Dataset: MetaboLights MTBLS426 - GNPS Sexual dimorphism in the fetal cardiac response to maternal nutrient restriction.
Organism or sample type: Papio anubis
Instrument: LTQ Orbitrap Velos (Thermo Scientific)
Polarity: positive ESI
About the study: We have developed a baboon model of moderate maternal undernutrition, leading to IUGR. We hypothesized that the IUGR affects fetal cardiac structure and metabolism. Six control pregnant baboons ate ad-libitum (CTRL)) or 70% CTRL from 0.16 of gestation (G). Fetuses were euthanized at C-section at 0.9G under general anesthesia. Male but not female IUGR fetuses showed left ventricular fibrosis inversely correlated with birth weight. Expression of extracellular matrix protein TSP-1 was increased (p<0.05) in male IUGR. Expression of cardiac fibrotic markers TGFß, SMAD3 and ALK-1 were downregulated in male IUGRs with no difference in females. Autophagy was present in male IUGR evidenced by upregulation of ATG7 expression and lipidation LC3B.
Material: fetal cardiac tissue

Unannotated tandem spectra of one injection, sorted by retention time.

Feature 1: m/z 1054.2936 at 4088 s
149.045	643
221.084	804
225.043	493
239.095	341
281.051	725
285.010	340
299.062	641
341.018	471
355.070	999
359.029	508

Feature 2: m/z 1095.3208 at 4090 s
311.262	186
484.333	287
1007.333	311
1008.161	287
1034.454	203
1035.105	194
1050.049	197
1059.994	190
1077.236	999
1078.204	592

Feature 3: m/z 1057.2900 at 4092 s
281.045	452
282.061	251
355.119	999
356.123	740
357.112	632
429.155	355
430.163	371
431.159	340
504.208	289
505.185	297

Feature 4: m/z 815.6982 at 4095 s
184.056	999
185.055	129
521.570	76
575.635	80
601.667	100
798.895	242
799.837	123

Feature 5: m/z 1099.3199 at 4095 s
693.293	986
914.837	641
966.039	673
985.891	578
1011.158	745
1039.880	849
1051.707	506
1055.544	780
1063.470	999
1081.096	698

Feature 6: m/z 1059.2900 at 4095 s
149.045	999
221.084	834
223.081	503
225.043	618
281.051	609
283.048	449
299.062	556
355.070	590
356.071	449
357.067	834

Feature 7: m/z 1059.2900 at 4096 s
281.057	395
283.061	373
355.120	606
356.131	593
357.113	999
358.121	561
431.165	470
432.174	336
505.223	358
506.218	328

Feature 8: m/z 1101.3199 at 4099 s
731.383	175
786.850	202
1037.955	178
1041.185	196
1042.269	166
1043.226	151
1044.036	152
1065.178	157
1083.277	999
1084.155	357

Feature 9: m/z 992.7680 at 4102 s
269.193	40
361.311	75
385.325	90
647.616	465
671.626	999
975.846	342

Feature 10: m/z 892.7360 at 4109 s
311.294	74
547.639	999
571.624	107
573.631	50
595.626	82
621.672	86
647.664	107
875.878	327

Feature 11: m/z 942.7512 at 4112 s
311.301	250
313.339	81
597.645	999
621.652	918
623.681	385
669.657	75
671.679	227
908.005	65
924.962	63
925.934	492

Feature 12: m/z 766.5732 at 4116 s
184.034	112
467.494	527
493.521	999
495.501	583
521.537	712
523.539	192
549.561	363
577.601	725
625.613	89
749.737	148

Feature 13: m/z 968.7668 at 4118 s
337.351	136
361.376	48
623.694	639
647.677	999
649.694	88
671.654	136
933.934	54
951.917	489

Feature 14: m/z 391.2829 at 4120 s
71.040	132
113.055	249
148.959	999
167.006	183
261.000	140
279.152	941
373.436	50

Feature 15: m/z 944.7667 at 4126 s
311.294	43
337.350	49
599.634	999
601.699	48
623.658	155
647.650	306
909.922	44
927.916	444

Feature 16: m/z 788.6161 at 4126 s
184.039	999
184.949	68
264.267	56
503.616	41
530.656	57
531.666	113
729.677	110
770.829	40

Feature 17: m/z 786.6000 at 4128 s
184.063	999
264.290	217
502.601	165
530.690	415

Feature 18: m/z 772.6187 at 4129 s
183.989	999
504.468	103
515.467	59
631.625	64
712.643	41
729.603	65

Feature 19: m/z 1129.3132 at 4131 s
149.045	918
221.084	999
225.043	741
239.095	399
281.051	776
285.010	455
299.061	733
341.017	599
355.069	912
359.028	619

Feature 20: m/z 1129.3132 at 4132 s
149.045	779
221.084	999
225.043	709
281.051	785
285.010	436
299.062	707
341.018	631
355.070	936
356.070	432
359.029	665

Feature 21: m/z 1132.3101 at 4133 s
149.045	999
221.084	929
225.043	698
281.051	629
285.010	449
299.061	572
355.070	703
356.070	449
357.068	591
359.029	447

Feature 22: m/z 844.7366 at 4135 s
545.638	92
547.621	428
573.641	999
601.649	77
809.850	63
827.844	491

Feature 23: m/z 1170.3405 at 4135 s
623.625	689
647.554	980
653.483	779
801.532	515
881.681	447
954.114	757
1066.183	474
1123.188	561
1153.252	688
1161.733	999

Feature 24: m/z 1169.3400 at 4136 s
558.635	214
586.762	100
619.583	109
739.800	105
850.018	134
1089.147	115
1109.299	317
1151.383	373
1152.228	152
1169.344	999

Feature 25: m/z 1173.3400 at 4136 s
865.356	248
869.657	269
920.791	288
965.360	251
1041.425	251
1043.934	352
1110.876	245
1113.136	546
1114.975	464
1155.975	999

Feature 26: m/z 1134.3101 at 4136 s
149.045	999
221.084	878
223.081	524
225.043	715
281.051	574
299.062	509
343.015	596
356.071	490
357.067	713
361.027	493

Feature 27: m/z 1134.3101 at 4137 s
343.077	337
355.135	467
356.133	566
357.125	860
358.171	455
429.145	371
430.160	471
431.177	999
432.204	672
433.189	505

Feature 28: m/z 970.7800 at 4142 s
311.323	48
623.670	189
624.670	432
625.663	999
627.680	77
647.662	117
649.689	189
673.669	112
936.006	50
953.948	602

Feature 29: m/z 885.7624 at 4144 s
504.485	22
531.573	17
549.622	38
603.626	17
629.533	17
825.642	45
849.903	18
867.867	153
868.884	49
885.755	999

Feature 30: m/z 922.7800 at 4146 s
599.684	356
600.676	954
601.654	645
602.661	92
623.667	120
624.672	277
625.671	225
887.922	80
904.929	448
905.920	999

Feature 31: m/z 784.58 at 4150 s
183.999	999
724.616	160
725.610	184

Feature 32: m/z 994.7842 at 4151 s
647.794	56
649.680	999
671.768	47
673.800	152
695.768	58
977.352	41
978.013	283

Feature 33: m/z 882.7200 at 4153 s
197.133	110
549.653	58
561.726	761
585.772	78
599.494	49
611.750	101
623.750	65
783.820	51
847.867	80
865.835	999

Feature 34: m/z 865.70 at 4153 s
197.081	533
198.084	192
199.086	28
865.698	999

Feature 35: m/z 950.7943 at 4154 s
621.598	876
622.598	482
623.598	150
645.598	999
646.611	617
647.615	145
671.529	98
693.591	757
694.582	609
695.654	146

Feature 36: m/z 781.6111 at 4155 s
197.026	999
509.551	252
510.533	161
521.577	114
571.647	149
585.670	187
597.636	160
699.684	142
749.696	306
763.752	179

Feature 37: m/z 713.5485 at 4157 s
197.066	999
237.139	98
503.563	146
517.627	154
529.589	95
535.540	80
617.595	100
631.619	136
681.708	278
695.714	224

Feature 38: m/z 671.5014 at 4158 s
197.051	999
237.150	76
385.387	82
419.417	70
461.542	90
475.553	139
575.549	88
589.571	82
639.641	331
653.609	229

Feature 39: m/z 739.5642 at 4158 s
197.028	999
237.180	89
487.541	132
529.653	133
543.655	179
555.600	174
643.552	87
657.576	74
707.667	436
721.792	204

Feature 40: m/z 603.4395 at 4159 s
197.023	999
237.104	97
351.388	71
393.435	78
407.438	98
419.418	109
507.418	72
571.517	324
575.617	59
585.564	290

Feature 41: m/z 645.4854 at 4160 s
197.048	999
237.097	84
435.535	105
449.539	104
461.470	95
535.575	66
549.484	69
563.594	114
613.604	286
627.588	235

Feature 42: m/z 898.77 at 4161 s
598.612	58
599.641	136
600.658	261
601.634	292
602.660	51
603.632	44
863.888	46
880.904	114
881.906	999

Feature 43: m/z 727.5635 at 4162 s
197.025	999
475.583	113
517.550	130
531.610	159
543.645	95
577.588	102
617.665	109
645.639	131
695.666	342
709.707	257

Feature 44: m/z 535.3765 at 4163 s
197.020	999
215.154	55
237.114	117
283.216	87
325.301	97
339.318	85
351.313	75
439.296	61
503.442	317
517.425	271

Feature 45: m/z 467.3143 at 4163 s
197.072	999
211.113	73
215.191	115
237.113	170
257.262	142
271.272	82
283.267	121
371.337	71
435.361	378
449.438	329

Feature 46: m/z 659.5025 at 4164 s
197.038	999
237.105	76
407.449	102
449.433	130
463.519	98
549.597	90
577.474	85
627.646	291
628.591	103
641.678	425

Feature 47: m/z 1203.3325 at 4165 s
281.158	465
341.219	478
355.202	733
356.242	388
429.181	999
430.191	443
431.194	541
503.301	333
504.297	264
505.318	288

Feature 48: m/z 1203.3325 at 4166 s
281.020	397
325.018	155
341.007	319
342.010	133
355.086	706
356.093	299
429.102	999
430.111	512
503.209	341
504.169	259

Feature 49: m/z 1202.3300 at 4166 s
267.008	88
281.080	399
299.033	100
325.059	122
341.099	387
355.149	645
415.128	85
429.179	999
503.199	490
1185.460	92

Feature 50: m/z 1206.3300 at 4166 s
281.079	592
341.011	459
355.107	989
356.101	600
357.095	628
429.144	915
430.138	810
431.184	999
504.213	439
505.185	442

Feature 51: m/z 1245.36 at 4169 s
450.351	734
641.337	911
945.122	811
972.927	660
1017.048	908
1085.248	703
1101.645	611
1186.066	602
1217.305	999
1228.243	568

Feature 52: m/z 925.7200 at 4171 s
351.332	91
575.714	86
597.681	820
621.663	430
626.727	80
627.705	94
645.672	830
669.674	999
907.945	359
908.971	238

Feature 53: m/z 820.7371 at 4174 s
521.702	202
522.664	340
547.769	212
548.755	445
549.782	568
550.648	999
575.753	140
576.689	304
578.678	69
804.911	217

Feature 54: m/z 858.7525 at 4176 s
559.633	120
561.634	495
563.653	157
573.643	137
585.645	129
587.646	114
599.656	349
601.643	100
823.873	107
841.859	999

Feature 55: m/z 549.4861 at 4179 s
123.024	137
135.018	190
211.171	166
219.169	238
237.196	999
239.201	551
265.244	351
293.270	139
313.307	319
475.535	171

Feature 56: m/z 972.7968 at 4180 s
623.656	98
624.657	112
625.664	418
626.672	91
627.672	724
649.673	108
651.667	899
673.636	190
675.648	110
955.924	999

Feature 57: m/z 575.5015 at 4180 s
135.013	239
237.194	816
239.210	227
247.238	229
263.217	459
265.252	999
313.320	221
319.270	593
339.341	334
501.559	372

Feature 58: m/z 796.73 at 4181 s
496.555	290
497.557	206
521.585	305
522.588	825
523.573	999
524.575	776
525.553	604
550.602	560
551.596	651
553.625	205

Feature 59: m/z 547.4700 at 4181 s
95.085	107
97.101	53
109.101	85
121.101	92
123.117	65
135.117	86
149.133	46
219.211	52
237.221	110
547.472	999

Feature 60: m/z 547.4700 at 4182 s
135.027	240
211.176	216
219.200	248
237.237	999
263.259	353
265.271	229
285.270	224
311.327	365
319.328	492
473.543	276

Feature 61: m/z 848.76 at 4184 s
548.678	468
549.657	635
550.687	541
551.671	488
574.669	431
575.687	751
576.702	916
577.679	999
603.710	253
831.933	966

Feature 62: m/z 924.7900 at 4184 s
576.648	149
601.662	215
602.688	538
603.685	360
625.673	153
626.678	198
627.701	154
650.668	156
906.947	515
907.957	999

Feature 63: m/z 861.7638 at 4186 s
313.246	340
337.336	235
507.615	284
525.569	270
531.513	753
549.549	999
567.524	224
605.692	342
843.929	553
844.908	515

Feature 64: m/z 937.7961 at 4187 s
590.684	294
591.697	385
639.555	627
657.601	327
681.604	277
683.631	286
877.858	999
919.425	160
920.062	520
920.991	420

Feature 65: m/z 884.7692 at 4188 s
561.600	95
575.643	315
585.640	100
587.616	246
589.659	170
597.635	112
599.633	145
611.625	105
625.660	94
867.848	999

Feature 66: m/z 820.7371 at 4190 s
521.639	120
523.638	999
547.627	845
549.660	348
551.663	106
575.660	794
577.681	117
803.856	105

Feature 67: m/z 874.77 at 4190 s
573.684	212
574.651	574
575.640	630
576.633	557
577.629	416
601.682	242
602.664	571
603.641	496
856.939	340
857.885	999

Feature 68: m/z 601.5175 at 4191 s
149.087	167
245.248	268
247.271	191
263.255	741
265.290	843
319.336	999
337.352	166
339.371	379
527.612	492
545.638	432

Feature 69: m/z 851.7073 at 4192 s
549.663	113
569.645	312
571.653	955
573.671	97
575.672	122
577.678	48
578.694	45
595.635	912
597.661	999
623.668	277

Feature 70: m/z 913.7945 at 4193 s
585.594	295
615.756	127
645.579	160
657.608	235
671.635	123
853.722	168
878.051	142
894.996	227
895.884	999
896.986	652

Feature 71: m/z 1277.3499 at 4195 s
149.045	999
221.084	922
225.043	924
239.095	351
281.051	950
285.009	527
299.061	820
341.017	679
355.070	811
359.029	645

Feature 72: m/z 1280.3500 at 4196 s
281.074	493
341.048	361
355.119	999
356.129	726
357.128	917
429.179	708
430.194	602
431.185	767
503.216	309
505.274	410

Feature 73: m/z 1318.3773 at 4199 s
631.079	471
692.799	191
881.215	380
1006.995	333
1205.062	999
1217.131	284
1261.512	442
1284.593	224
1301.289	172
1302.712	301

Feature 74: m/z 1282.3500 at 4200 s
283.024	355
355.145	690
356.094	607
357.093	999
358.188	505
359.156	458
430.257	494
431.179	815
432.176	384
433.254	383

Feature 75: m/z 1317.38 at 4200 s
556.443	999
602.893	473
705.872	347
735.584	379
742.358	584
825.686	556
874.022	932
1025.861	364
1255.397	798
1284.955	396

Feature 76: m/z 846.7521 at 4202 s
523.640	59
547.612	128
549.659	344
551.628	545
573.635	999
575.636	403
577.623	105
601.656	98
811.862	234
829.843	599

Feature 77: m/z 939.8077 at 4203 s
611.802	210
635.653	279
640.655	211
641.546	662
669.679	264
879.854	857
880.911	204
921.006	263
922.013	999
923.011	468

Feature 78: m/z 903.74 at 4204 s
599.734	51
601.753	114
603.765	56
604.758	51
621.749	653
623.715	999
646.694	121
647.689	52
885.975	123
886.983	73

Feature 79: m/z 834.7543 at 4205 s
535.714	677
537.676	493
547.692	89
549.688	646
561.724	786
563.685	999
575.676	707
577.693	134
589.676	187
817.930	242

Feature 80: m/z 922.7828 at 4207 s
311.318	61
575.748	166
577.659	999
623.649	134
649.667	175
905.917	277

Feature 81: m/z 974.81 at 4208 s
601.682	252
627.734	235
628.734	320
629.720	339
651.771	185
652.740	311
653.717	515
675.725	188
677.699	125
957.957	999

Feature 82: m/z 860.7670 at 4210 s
561.747	887
563.681	999
573.714	110
575.693	845
587.693	552
589.670	501
601.679	666
603.672	61
825.907	106
843.888	827

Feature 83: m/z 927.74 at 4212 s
599.615	846
602.689	170
603.685	177
627.673	251
628.664	172
629.672	162
645.612	901
671.634	971
909.934	999
910.901	651

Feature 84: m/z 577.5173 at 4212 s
95.085	623
97.101	260
109.101	432
121.101	272
123.117	209
135.117	267
149.133	135
239.237	157
265.253	235
577.519	999

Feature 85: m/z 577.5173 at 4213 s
135.056	94
137.042	72
149.048	76
165.124	73
239.215	469
247.253	217
265.259	999
313.309	95
321.310	139
503.602	136

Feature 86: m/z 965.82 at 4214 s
563.739	221
575.636	288
577.640	999
601.613	284
604.760	243
649.681	252
905.849	696
947.189	515
948.033	788
949.012	577

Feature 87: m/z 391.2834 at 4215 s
113.032	263
148.936	999
166.962	213
261.129	141
279.123	908
373.327	59

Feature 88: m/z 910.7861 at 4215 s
91.054	721
93.070	398
95.085	999
105.070	515
109.101	577
119.085	576
121.101	487
133.101	557
203.179	472
589.518	399

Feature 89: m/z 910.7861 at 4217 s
287.278	63
563.650	206
565.677	79
589.682	999
591.698	123
611.651	66
613.706	109
623.658	193
875.945	61
893.920	646

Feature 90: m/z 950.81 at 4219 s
603.755	544
604.687	999
605.663	381
628.690	105
649.660	94
650.651	135
651.664	159
653.679	108
932.961	370
933.918	572

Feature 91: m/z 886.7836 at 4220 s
577.677	433
587.682	675
589.678	672
599.663	196
601.667	638
603.695	55
613.658	117
615.683	50
851.919	106
869.893	999

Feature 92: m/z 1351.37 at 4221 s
281.029	217
325.020	208
341.038	461
342.063	125
355.082	964
356.095	362
429.121	999
430.150	495
503.130	359
504.156	200

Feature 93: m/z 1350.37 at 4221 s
281.020	220
324.974	177
326.954	56
340.993	372
355.055	880
358.962	73
415.040	85
429.095	999
503.104	411
577.161	55

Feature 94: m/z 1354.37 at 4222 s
281.079	325
341.082	474
343.081	311
355.166	999
356.124	696
357.112	651
429.175	885
430.176	731
431.177	951
503.213	311

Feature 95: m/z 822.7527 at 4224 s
523.652	252
524.618	436
549.663	498
550.640	999
551.626	234
552.619	459
577.667	201
578.635	494
806.821	134

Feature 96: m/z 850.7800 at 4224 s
549.669	302
550.680	968
551.667	935
575.696	176
576.699	687
577.693	999
578.704	824
579.679	917
605.695	155
833.960	420

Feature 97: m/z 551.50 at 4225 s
123.046	98
137.023	113
151.074	78
211.108	78
221.172	104
237.179	98
238.256	130
239.195	999
240.152	70
266.251	73

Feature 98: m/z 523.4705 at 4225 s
95.085	999
97.101	207
109.101	618
111.117	114
123.117	315
137.132	146
151.148	42
211.206	155
239.236	80
523.471	345

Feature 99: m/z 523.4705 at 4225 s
109.036	144
111.086	77
123.024	285
125.051	52
137.009	208
151.147	78
193.132	97
211.145	994
221.198	110
239.198	999

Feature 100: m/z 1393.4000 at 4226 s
726.829	671
910.208	526
924.077	405
1259.724	910
1283.489	336
1290.595	999
1299.550	717
1355.213	840
1359.783	466
1375.042	556
